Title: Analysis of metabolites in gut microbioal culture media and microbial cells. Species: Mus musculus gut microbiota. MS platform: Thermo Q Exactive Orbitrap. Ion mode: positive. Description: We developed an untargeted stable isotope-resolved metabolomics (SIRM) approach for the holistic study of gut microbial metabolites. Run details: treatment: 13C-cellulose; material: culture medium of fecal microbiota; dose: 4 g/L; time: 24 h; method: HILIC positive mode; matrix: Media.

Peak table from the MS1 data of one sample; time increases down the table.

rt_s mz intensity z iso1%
491 282.1194 8.5e5 - -
491 381.1500 7.5e5 - -
491 75.0131 6.5e5 - -
491 363.1402 6.4e5 - -
491 275.0948 5.2e5 - -
491 184.1080 5.1e5 - -
492 217.0639 3.8e6 - -
492 171.1126 3.0e6 - -
492 185.1647 2.7e6 - -
492 147.0513 1.9e6 - -
492 211.0712 1.9e6 - -
492 348.1760 1.7e6 - -
492 515.2813 1.6e6 1 37
492 257.0587 1.5e6 - -
492 163.0599 1.3e6 - -
492 112.0760 1.2e6 - -
492 387.1866 1.1e6 - -
492 203.1389 1.1e6 - -
492 271.1390 1.0e6 - -
492 493.2536 9.3e5 - -
492 317.2002 7.8e5 - -
492 274.0030 7.7e5 - -
492 273.0899 7.4e5 - -
492 278.1230 7.3e5 - -
492 267.1497 7.1e5 - -
492 287.1346 6.6e5 - -
492 277.9640 6.5e5 - -
492 417.1971 6.5e5 - -
492 196.0602 6.1e5 - -
492 195.0620 6.0e5 - -
492 275.0152 5.5e5 - -
492 215.1135 5.2e5 - -
492 229.0818 5.0e5 - -
493 268.0633 4.0e6 1 15
493 176.1110 3.3e6 - -
493 203.1025 3.1e6 - -
493 310.1141 2.9e6 - -
493 265.0584 2.0e6 1 18
493 65.7669 2.0e6 - -
493 253.1290 1.8e6 - -
493 388.9956 1.6e6 - -
493 165.1386 1.1e6 - -
493 196.9759 1.1e6 - -
493 117.0548 9.0e5 - -
493 285.0518 8.5e5 - -
493 100.0213 8.1e5 - -
493 86.9897 7.9e5 - -
493 164.0553 7.5e5 - -
493 339.0132 7.4e5 - -
493 222.0582 5.9e5 - -
493 220.1177 5.9e5 - -
493 297.0571 5.9e5 - -
493 126.0009 5.9e5 - -
493 124.0394 5.3e5 - -
493 255.1337 5.2e5 - -
493 153.0406 5.2e5 - -
495 259.0921 1.8e6 - -
495 218.1020 1.4e6 - -
495 210.0756 1.1e6 - -
495 267.0467 1.0e6 - -
495 127.0503 8.6e5 - -
495 286.0852 6.6e5 - -
495 401.1657 6.6e5 - -
496 304.1498 3.2e6 - -
496 289.0846 1.5e6 - -
496 312.0024 1.4e6 - -
496 245.0591 1.3e6 - -
496 274.1024 1.3e6 - -
496 234.1335 1.2e6 - -
496 142.0499 1.1e6 - -
496 161.0556 9.8e5 - -
496 239.1502 8.6e5 - -
496 341.1561 8.1e5 - -
496 323.1233 7.0e5 - -
496 444.1423 6.7e5 - -
496 239.0595 5.3e5 - -
498 224.0585 2.8e6 - -
498 193.0899 1.6e6 - -
498 350.1010 1.4e6 - -
498 316.1868 1.2e6 - -
498 642.3189 7.7e5 - -
498 155.0450 6.6e5 - -
498 238.0703 5.7e5 - -
499 301.1391 1.5e6 - -
499 242.1133 1.3e6 - -
499 631.2710 1.1e6 - -
499 303.0638 7.8e5 - -
499 374.1661 7.3e5 - -
499 273.0536 7.2e5 - -
499 118.0653 5.7e5 - -
499 474.2186 5.2e5 - -
499 376.1165 4.9e5 - -
501 240.9654 4.8e6 - -
501 336.0055 4.4e6 - -
501 259.0823 4.2e6 1 20
501 240.0863 3.1e6 - -
501 539.2926 2.3e6 1 26
501 285.0026 2.3e6 - -
501 457.7263 1.9e6 2 48
501 355.0622 1.3e6 - -
501 196.0716 1.1e6 - -
501 344.1448 1.1e6 - -
501 287.1234 9.7e5 - -
501 444.2444 9.1e5 - -
501 252.0861 8.7e5 - -
501 358.1714 8.1e5 - -
501 415.0112 7.2e5 - -
501 421.1378 7.1e5 - -
501 338.0013 6.6e5 - -
501 368.1566 6.6e5 - -
501 217.1181 6.3e5 - -
501 200.1497 5.8e5 - -
501 276.0648 5.7e5 - -
501 279.9760 5.7e5 - -
501 122.9393 5.6e5 - -
501 364.0369 5.5e5 - -
502 163.0535 5.2e6 - -
502 132.0656 5.0e6 - -
502 190.0709 4.1e6 - -
502 204.0978 3.7e6 - -
502 306.1423 3.3e6 2 33
502 248.0584 3.3e6 - -
502 141.9957 3.2e6 - -
502 294.1176 2.9e6 - -
502 346.1238 2.3e6 - -
502 162.0020 1.9e6 - -
502 318.9790 1.6e6 - -
502 185.0920 1.5e6 - -
502 165.1127 1.2e6 - -
502 183.1233 8.0e5 - -
502 106.0502 8.0e5 - -
502 210.0620 6.7e5 - -
502 341.0794 6.7e5 - -
502 283.0489 6.5e5 - -
502 419.2029 5.6e5 - -
502 445.1916 5.1e5 - -
503 212.9707 4.9e6 - -
503 155.0103 1.9e6 - -
503 212.0553 6.9e5 - -
503 214.9665 6.8e5 - -
503 240.1075 5.8e5 - -
505 266.0687 5.2e6 1 9
505 353.0830 4.8e6 1 23
505 293.1127 3.6e6 - -
505 143.0035 2.6e6 - -
505 355.0954 2.3e6 - -
505 306.1518 1.9e6 - -
505 149.0557 1.2e6 - -
505 343.1972 9.5e5 - -
505 221.1030 9.2e5 - -
505 372.1727 8.3e5 - -
505 275.1343 7.3e5 - -
505 163.0713 7.0e5 - -
505 266.1231 6.6e5 - -
505 244.0925 5.6e5 - -
505 374.2391 5.5e5 - -
506 90.0555 5.0e6 - -
506 201.0869 3.2e6 - -
506 325.0848 3.1e6 1 14
506 362.1010 3.1e6 1 16
506 489.2296 2.5e6 1 30
506 277.0307 2.3e6 - -
506 160.0604 2.2e6 - -
506 471.2554 1.6e6 - -
506 241.1180 1.5e6 - -
506 344.0906 1.5e6 - -
506 375.2232 1.3e6 - -
506 239.1024 1.2e6 - -
506 223.0811 1.1e6 - -
506 218.1133 1.1e6 - -
506 148.0337 1.1e6 - -
506 124.0507 9.6e5 - -
506 301.1028 9.0e5 - -
506 164.0375 8.5e5 - -
506 371.2030 8.5e5 - -
506 225.0981 7.4e5 - -
506 166.0598 6.6e5 - -
506 261.1443 6.3e5 - -
506 201.0327 5.3e5 - -
506 270.0969 5.2e5 - -
506 245.1238 5.2e5 - -
506 305.1458 5.0e5 - -
506 317.0260 4.9e5 - -
508 114.0011 3.8e6 - -
508 159.0764 3.3e6 - -
508 225.0868 3.1e6 - -
508 277.0849 1.9e6 - -
508 280.0410 1.9e6 - -
508 245.1494 1.8e6 - -
508 242.1021 1.7e6 - -
508 114.0552 1.7e6 - -
508 133.9907 1.5e6 - -
508 332.0905 1.4e6 - -
508 283.1397 1.2e6 - -
508 122.0814 1.0e6 - -
508 228.0864 9.4e5 - -
508 229.1181 9.2e5 - -
508 125.0347 9.0e5 - -
508 230.0771 7.0e5 - -
508 226.0821 7.0e5 - -
